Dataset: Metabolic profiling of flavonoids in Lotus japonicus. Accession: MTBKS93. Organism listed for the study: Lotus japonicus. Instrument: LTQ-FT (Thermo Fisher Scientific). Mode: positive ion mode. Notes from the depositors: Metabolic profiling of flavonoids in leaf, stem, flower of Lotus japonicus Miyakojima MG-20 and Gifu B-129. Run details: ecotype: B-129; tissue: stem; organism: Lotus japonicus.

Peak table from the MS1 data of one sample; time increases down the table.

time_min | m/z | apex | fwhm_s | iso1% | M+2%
39.56 | 520.2322 | 3.3e4 | 41 | 29 | -
39.56 | 509.1288 | 9.0e3 | 9 | - | -
39.56 | 405.2078 | 8.4e3 | 37 | - | -
39.57 | 722.1417 | 1.5e4 | 4 | 73 | -
39.57 | 474.6010 | 1.4e4 | 5 | 51 | -
39.59 | 989.1316 | 2.6e4 | 5 | 54 | 39
39.59 | 981.1372 | 2.5e4 | 8 | 67 | -
39.59 | 308.0004 | 1.8e4 | 7 | - | -
39.59 | 729.3170 | 1.6e4 | 8 | - | -
39.59 | 483.0864 | 1.5e4 | 6 | - | -
39.59 | 751.2990 | 1.1e4 | 7 | - | -
39.59 | 946.1920 | 1.0e4 | 4 | 130 | -
39.60 | 746.3074 | 2.2e4 | 7 | - | -
39.60 | 707.1364 | 1.8e4 | 5 | 82 | -
39.60 | 711.2703 | 1.4e4 | 7 | - | -
39.60 | 751.2625 | 1.3e4 | 8 | - | -
39.60 | 855.2906 | 1.0e4 | 6 | - | -
39.62 | 746.3437 | 2.1e4 | 8 | 34 | -
39.62 | 931.1866 | 2.1e4 | 6 | 81 | -
39.62 | 249.2058 | 1.9e4 | 7 | - | -
39.64 | 668.3007 | 2.1e4 | 9 | - | -
39.64 | 309.9976 | 1.9e4 | 9 | - | -
39.64 | 676.1279 | 1.1e4 | 12 | - | -
39.65 | 287.0520 | 1.9e4 | 6 | - | -
39.65 | 1369.2658 | 1.4e4 | 9 | - | -
39.65 | 475.5642 | 9.1e3 | 11 | - | -
39.67 | 964.1198 | 1.4e4 | 11 | 33 | -
39.67 | 460.1008 | 1.0e4 | 13 | 50 | -
39.67 | 1034.4642 | 8.8e3 | 12 | - | -
39.68 | 471.0818 | 3.0e4 | 15 | 23 | -
39.68 | 818.9814 | 2.6e4 | 13 | 36 | 37
39.68 | 812.9903 | 2.6e4 | 8 | 31 | -
39.68 | 674.1303 | 2.1e4 | 12 | 26 | -
39.68 | 459.5900 | 2.0e4 | 12 | 48 | -
39.68 | 225.0538 | 1.7e4 | 11 | - | -
39.68 | 672.1328 | 1.6e4 | 11 | - | -
39.68 | 1058.3834 | 1.5e4 | 14 | 34 | -
39.68 | 951.0946 | 1.4e4 | 11 | 54 | -
39.68 | 235.5460 | 1.2e4 | 9 | - | -
39.68 | 480.9838 | 1.2e4 | 10 | - | -
